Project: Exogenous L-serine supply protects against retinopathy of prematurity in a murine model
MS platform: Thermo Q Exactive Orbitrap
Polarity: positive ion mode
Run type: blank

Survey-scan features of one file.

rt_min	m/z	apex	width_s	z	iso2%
3.98	256.1744	3.7e4	29	-	-
3.98	393.2847	1.5e4	12	-	-
3.98	309.2259	6.8e3	15	-	-
3.98	238.9136	6.3e3	24	-	-
4.01	376.2581	1.1e4	14	-	-
4.01	356.2894	1.1e4	40	-	-
4.01	421.3342	7.3e3	12	-	-
4.01	388.3408	6.9e3	37	-	-
4.01	129.0544	6.8e3	41	-	-
4.01	211.1322	6.7e3	14	-	-
4.01	225.1259	6.4e3	21	-	-
4.01	181.0852	6.3e3	23	-	-
4.01	112.0394	6.3e3	8	-	-
4.03	209.1375	9.1e3	53	-	-
4.03	169.1217	7.4e3	12	-	-
4.03	182.9222	7.0e3	7	-	-
4.05	152.9480	1.0e4	106	-	-
4.05	163.0497	8.6e3	11	-	-
4.05	132.0765	8.3e3	25	-	-
4.07	144.9497	4.1e4	14	-	-
4.10	124.0756	1.3e4	42	-	-
4.10	117.0658	7.3e3	14	-	-
4.10	252.9961	6.4e3	25	-	-
4.10	142.0972	6.4e3	33	-	-
4.14	133.0856	2.2e4	30	-	-
4.14	103.0868	1.6e4	12	-	-
4.14	356.2897	1.1e4	13	-	-
4.14	118.0318	6.4e3	23	-	-
4.14	157.0854	6.2e3	37	-	-
4.16	174.1119	9.5e3	77	-	-
4.19	116.0164	1.3e4	15	-	-
4.19	163.0384	9.5e3	36	-	-
4.21	227.1745	1.7e4	28	-	-
4.23	103.1231	8.0e3	14	-	-
4.23	421.3341	7.6e3	33	-	-
4.23	200.0577	6.3e3	39	-	-
4.25	179.0631	6.3e3	52	-	-
4.27	138.0910	4.5e4	21	-	-
4.27	155.1061	1.8e4	26	-	-
4.27	212.1484	1.6e4	25	-	-
4.27	296.9777	8.7e3	22	-	-
4.27	279.2308	7.9e3	42	-	-
4.27	433.3298	5.9e3	27	-	-
4.29	145.0135	3.8e4	39	-	-
4.29	233.0159	3.5e4	22	-	-
4.29	235.0141	1.6e4	21	-	-
4.29	130.0682	8.7e3	20	-	-
4.29	204.1223	7.8e3	54	-	-
4.29	124.1119	7.3e3	18	-	-
4.29	95.0494	6.1e3	12	-	-
4.29	372.1490	6.0e3	17	-	-
4.32	196.1253	3.4e4	25	-	-
4.32	232.0081	2.0e4	26	-	-
4.32	110.0602	1.9e4	36	-	-
4.32	234.0063	9.2e3	25	-	-
4.32	132.0652	9.1e3	74	-	-
4.32	258.9746	6.9e3	22	-	-
4.32	124.0504	6.5e3	10	-	-
4.32	387.1354	6.5e3	36	-	-
4.34	225.1952	6.6e3	25	-	-
4.36	203.1383	3.7e4	32	-	-
4.36	228.1334	8.4e3	29	-	-
4.36	464.9926	8.0e3	14	-	-
4.36	373.1196	7.7e3	57	-	-
4.38	128.0526	5.1e4	37	-	-
4.38	342.2627	1.0e4	61	-	-
4.38	145.0967	8.0e3	16	-	-
4.38	146.0629	6.4e3	21	-	-
4.38	83.0860	6.3e3	24	-	-
4.40	149.0130	1.8e4	104	-	-
4.40	311.9832	1.1e4	25	-	-
4.40	259.1220	9.6e3	125	-	-
4.40	151.0112	8.3e3	119	-	-
4.40	313.9815	7.3e3	26	-	-
4.43	204.0135	6.8e3	57	-	-
4.45	104.0371	1.2e4	378	-	-
4.45	429.0107	7.8e3	71	-	-
4.47	145.0142	3.0e4	11	-	-
4.47	212.1003	1.0e4	24	-	-
4.49	751.5639	6.7e3	22	-	-
4.51	75.0558	5.0e4	7	-	-
4.51	155.0922	1.2e4	12	-	-
4.51	139.0974	1.1e4	8	-	-
4.51	310.0456	8.9e3	38	-	-
4.51	150.1021	7.1e3	32	-	-
4.51	135.0438	6.9e3	18	-	-
4.54	228.1198	1.1e4	25	-	-
4.54	207.1412	1.1e4	22	-	-
4.54	182.9222	7.9e3	43	-	-
4.56	270.0532	1.1e4	45	-	-
4.56	151.0749	9.5e3	32	-	-
4.56	391.2829	9.5e3	206	-	-
4.56	74.1087	7.8e3	13	-	-
4.56	184.1325	6.6e3	41	-	-
4.56	151.1112	6.4e3	21	-	-
4.58	125.0595	7.9e3	79	-	-
4.58	140.0702	6.6e3	82	-	-
4.60	145.0131	3.9e4	32	-	-
4.60	106.0527	1.1e4	299	-	-
4.60	257.1485	9.1e3	51	-	-
4.60	119.0604	8.9e3	20	-	-
4.60	214.2520	6.6e3	37	-	-
4.60	123.1167	6.5e3	21	-	-
4.60	388.3409	6.3e3	8	-	-
4.60	234.9110	6.0e3	33	-	-
4.62	355.9330	7.7e3	36	-	-
4.62	238.9136	6.8e3	38	-	-
4.62	199.9845	6.2e3	28	-	-
4.62	129.0544	6.1e3	26	-	-
4.62	135.1013	6.1e3	49	-	-
4.65	124.0522	1.5e4	10	-	-
4.65	230.1392	1.2e4	175	-	-
4.65	372.1492	7.5e3	22	-	-
4.65	162.1119	7.0e3	53	-	-
4.65	69.8943	6.0e3	51	-	-
4.65	172.1326	5.9e3	25	-	-
4.67	219.8984	1.6e4	110	-	-
4.67	188.1274	6.9e3	29	-	-
4.67	309.2260	6.3e3	21	-	-
4.67	140.0104	5.9e3	21	-	-
4.69	167.9931	1.1e4	9	-	-
4.69	209.1528	7.8e3	110	-	-
4.69	159.1568	6.1e3	30	-	-
4.73	212.1636	6.0e3	85	-	-
4.78	137.0819	5.3e4	5	-	-
4.78	117.0658	4.0e4	5	-	-
4.78	102.0664	3.8e4	5	-	-
4.78	123.0663	3.3e4	5	-	-
4.78	156.0763	3.3e4	5	-	-
4.78	153.0766	3.1e4	5	-	-
4.78	141.0767	3.1e4	10	-	-
4.78	89.0349	2.5e4	7	-	-
4.78	142.0608	2.0e4	10	-	-
4.80	108.0683	1.5e4	20	-	-
4.82	284.3300	1.2e4	78	-	-
4.82	252.9962	6.0e3	42	-	-
4.84	96.0447	4.9e4	18	-	-
4.84	253.1901	9.6e3	22	-	-
4.84	121.0107	6.2e3	37	-	-
4.89	183.9879	1.2e4	20	-	-
4.91	315.2995	1.1e4	73	-	-
4.91	123.0803	1.1e4	56	-	-
4.91	184.0598	6.8e3	58	-	-
4.91	160.0963	6.6e3	45	-	-
4.91	133.0314	6.4e3	11	-	-
4.91	236.9091	6.2e3	14	-	-
4.91	224.1484	6.1e3	26	-	-
4.93	89.0713	4.7e4	17	-	-
4.93	196.8836	8.5e3	98	-	-
4.93	275.1590	8.4e3	49	-	-
4.93	131.0700	7.9e3	54	-	-
4.93	515.4112	7.3e3	75	-	-
4.97	165.0765	5.3e4	8	-	-
4.97	193.1076	4.8e4	5	-	-
4.97	87.0557	4.8e4	5	-	-
4.97	141.0767	4.7e4	7	-	-
4.97	139.0974	4.6e4	7	-	-
4.97	99.0668	4.5e4	8	-	-
4.97	165.1130	4.1e4	170	-	-
4.97	124.0504	4.0e4	8	-	-
4.97	131.0813	3.9e4	7	-	-
4.97	96.0559	3.9e4	5	-	-
4.97	141.0655	3.6e4	7	-	-
4.97	138.1022	3.4e4	5	-	-
4.97	129.0656	3.4e4	5	-	-
4.97	142.0608	3.4e4	9	-	-
4.97	148.0864	3.3e4	7	-	-
4.97	134.0710	3.3e4	5	-	-
4.97	115.0866	3.2e4	5	-	-
4.97	150.1021	3.2e4	9	-	-
4.97	150.0657	3.0e4	5	-	-
4.97	102.0664	3.0e4	5	-	-
4.97	139.0862	3.0e4	5	-	-
4.97	184.1073	3.0e4	7	-	-
4.97	107.0605	2.9e4	25	-	-
4.97	145.0968	2.8e4	18	-	-
4.97	116.0818	2.7e4	9	-	-
4.97	135.0662	2.7e4	5	-	-
4.97	168.1125	2.6e4	5	-	-
4.97	139.0610	2.6e4	9	-	-
4.97	164.0813	2.6e4	7	-	-
4.97	111.0667	2.6e4	5	-	-
4.97	195.0868	2.4e4	5	-	-
4.97	127.0612	2.4e4	8	-	-
4.97	143.0813	2.4e4	5	-	-
4.97	115.0502	2.3e4	5	-	-
4.97	89.0349	2.3e4	7	-	-
4.97	151.0610	2.2e4	5	-	-
4.97	155.0810	2.2e4	24	-	-
4.97	187.0033	2.0e4	5	-	-
4.97	121.0759	2.0e4	8	-	-
4.97	99.0919	1.9e4	13	-	-
4.97	120.0556	1.8e4	12	-	-
4.97	172.0710	1.6e4	21	-	-
4.97	150.0770	1.4e4	7	-	-
4.97	153.0653	1.3e4	28	-	-
4.97	161.0915	1.2e4	16	-	-
4.97	133.0622	1.1e4	9	-	-
4.97	93.0451	1.1e4	40	-	-
4.97	169.0966	1.0e4	17	-	-
